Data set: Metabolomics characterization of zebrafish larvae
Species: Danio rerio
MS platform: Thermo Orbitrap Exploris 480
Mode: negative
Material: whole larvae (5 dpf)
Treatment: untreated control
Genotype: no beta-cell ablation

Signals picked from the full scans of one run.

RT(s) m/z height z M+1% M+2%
293 149.064 1.2e5 - - -
293 343.098 1.2e5 - - -
293 150.067 4.3e5 - - -
293 104.025 3.6e5 - - -
293 133.060 1.5e5 - - -
293 106.078 7.4e4 - - -
293 174.013 6.6e4 - - -
294 109.986 9.8e4 - - -
294 325.064 5.8e4 - - -
295 293.151 7.0e4 - - -
295 349.098 2.0e5 - - -
295 263.140 9.7e4 - - -
295 481.748 7.4e4 - - -
296 762.576 1.4e5 - - -
296 281.109 1.1e5 - - -
296 103.015 1.0e5 - - -
296 164.035 8.3e4 - - -
300 871.560 5.1e5 - - -
300 874.560 2.4e5 1 66 -
300 765.576 6.2e4 - - -
300 763.580 5.9e4 - - -
300 162.021 4.7e5 - - -
300 171.066 3.5e5 - - -
300 278.089 2.7e5 - - -
300 85.030 2.6e5 - - -
300 155.010 1.5e5 - - -
300 323.062 1.0e5 - - -
300 354.048 9.1e4 - - -
300 111.020 8.1e4 - - -
301 79.030 4.4e5 - - -
301 117.028 1.4e5 - - -
301 172.958 7.2e4 - - -
302 88.004 4.2e5 - - -
302 324.060 4.7e5 - - -
302 872.564 2.6e5 - - -
302 109.041 1.8e5 - - -
303 161.017 6.6e4 - - -
304 391.033 5.6e4 - - -
306 786.508 3.3e5 1 55 -
306 126.965 3.2e5 - - -
306 888.576 9.8e4 1 61 -
307 79.030 4.6e5 1 8 -
307 134.047 3.2e5 - - -
307 220.065 8.5e4 - - -
307 257.206 6.7e4 - - -
307 245.114 6.2e4 - - -
308 109.041 2.0e5 - - -
308 148.062 6.6e4 - - -
308 158.046 5.5e4 - - -
308 143.046 7.8e4 - - -
309 103.015 9.6e4 - - -
310 143.039 1.0e5 - - -
311 88.004 4.3e5 - - -
314 147.959 1.2e5 - - -
314 173.005 1.0e5 - - -
314 200.019 6.2e4 - - -
315 136.035 4.4e5 - - -
315 171.008 2.0e5 - - -
315 143.039 1.4e5 - - -
315 107.054 1.2e5 - - -
315 227.104 9.8e4 - - -
316 747.565 1.8e5 - - -
316 99.030 1.5e5 - - -
316 291.099 8.3e4 - - -
316 192.990 8.0e4 - - -
316 180.013 6.9e4 - - -
317 293.052 8.8e4 - - -
317 89.024 2.9e5 - - -
318 178.072 2.0e5 - - -
318 181.072 1.0e5 - - -
318 136.028 9.8e4 - - -
319 171.043 6.9e4 - - -
319 143.033 4.4e5 - - -
319 103.015 1.1e5 - - -
319 180.034 1.0e5 - - -
320 121.016 7.2e4 - - -
320 204.023 7.2e4 - - -
320 230.065 7.1e4 - - -
321 89.007 2.0e5 - - -
321 235.046 2.8e5 - - -
321 330.061 1.6e5 - - -
321 141.989 1.4e5 - - -
321 195.087 7.7e4 - - -
322 95.025 3.1e5 - - -
322 261.128 1.6e5 - - -
322 833.544 8.8e4 - - -
322 362.072 7.8e4 - - -
322 216.053 7.6e4 - - -
322 182.075 7.0e4 - - -
323 744.566 4.5e5 - - -
323 589.176 2.2e5 1 33 -
323 748.568 1.7e5 1 37 -
323 290.063 1.1e5 - - -
323 352.043 8.1e4 - - -
323 814.516 7.3e4 1 58 -
323 234.079 6.2e4 - - -
323 112.999 5.6e4 - - -
323 279.039 1.6e5 - - -
323 761.581 1.1e5 - - -
324 104.025 4.0e5 - - -
325 252.063 1.3e5 - - -
325 407.022 5.5e4 - - -
325 825.546 3.0e5 - - -
325 529.155 9.8e4 1 31 -
325 305.070 9.2e4 - - -
326 254.087 3.2e5 - - -
326 745.569 2.0e5 - - -
326 296.090 1.8e5 - - -
326 294.038 1.3e5 - - -
326 314.209 1.2e5 - - -
326 141.019 8.4e4 - - -
326 394.099 7.4e4 - - -
326 215.073 5.7e4 - - -
326 771.528 5.6e4 - - -
327 192.053 1.6e5 - - -
327 286.127 1.1e5 - - -
327 270.040 6.4e4 - - -
328 826.553 1.5e5 - - -
328 225.063 7.2e4 - - -
329 532.174 2.8e5 1 21 -
329 201.057 1.6e5 - - -
329 253.083 8.9e4 - - -
329 73.030 2.2e5 - - -
331 334.056 6.0e4 - - -
332 79.030 6.5e5 - - -
332 236.063 4.4e5 - - -
332 235.060 1.9e5 - - -
332 263.041 9.6e4 - - -
332 234.048 7.1e4 - - -
332 297.092 6.5e4 - - -
332 300.092 5.8e4 - - -
332 243.062 5.3e5 1 13 -
332 281.051 2.4e5 - - -
332 299.075 1.3e5 - - -
332 141.019 8.7e4 - - -
333 238.085 5.0e5 - - -
333 471.149 5.0e5 - - -
333 326.111 2.8e5 - - -
333 838.560 2.6e5 - - -
333 236.058 1.8e5 - - -
333 236.104 1.4e5 - - -
333 274.053 1.4e5 - - -
333 422.114 9.7e4 - - -
333 333.094 8.6e4 - - -
333 289.068 6.9e4 - - -
333 344.118 6.6e4 - - -
333 286.068 6.5e4 - - -
333 301.067 5.7e4 - - -
334 824.544 3.8e5 - - -
334 844.561 7.3e4 - - -
334 553.152 7.0e4 - - -
334 126.965 3.1e5 - - -
334 421.110 6.9e4 - - -
335 88.004 4.2e5 - - -
335 187.042 3.2e5 1 14 -
335 475.170 1.3e5 - - -
335 495.147 1.3e5 - - -
335 410.095 8.7e4 - - -
335 110.000 6.6e4 - - -
335 125.024 5.5e4 - - -
336 272.056 4.3e5 - - -
336 348.092 1.8e5 - - -
336 190.052 1.2e5 - - -
336 472.152 1.1e5 - - -
336 89.021 9.0e4 - - -
336 868.570 8.8e4 1 54 -
336 91.029 8.7e4 - - -
336 218.068 8.4e4 - - -
336 410.133 7.0e4 - - -
336 469.134 6.9e4 - - -
336 264.074 2.0e5 - - -
336 457.134 1.1e5 - - -
336 89.028 8.4e4 - - -
336 284.061 5.5e4 - - -
337 141.019 8.1e4 - - -
337 135.042 6.0e4 - - -
338 91.031 1.1e5 - - -
338 186.046 9.9e4 - - -
338 112.052 7.9e4 - - -
338 313.239 6.5e4 - - -
338 102.010 2.3e5 - - -
338 736.492 2.0e5 - - -
338 300.193 1.8e5 - - -
338 839.563 1.3e5 1 45 -
338 89.028 9.3e4 - - -
338 318.082 8.9e4 - - -
339 307.067 1.2e5 - - -
339 297.059 6.9e4 - - -
339 327.114 6.4e4 - - -
340 85.004 6.5e5 1 5 -
340 90.028 4.7e5 - - -
340 227.059 5.5e4 - - -
340 304.067 2.6e5 - - -
340 117.056 6.2e4 - - -
341 297.244 8.6e4 - - -
342 400.132 1.4e5 - - -
342 89.021 9.6e4 - - -
342 115.021 5.8e4 - - -
344 870.577 6.9e4 - - -
344 800.546 5.6e4 1 46 -
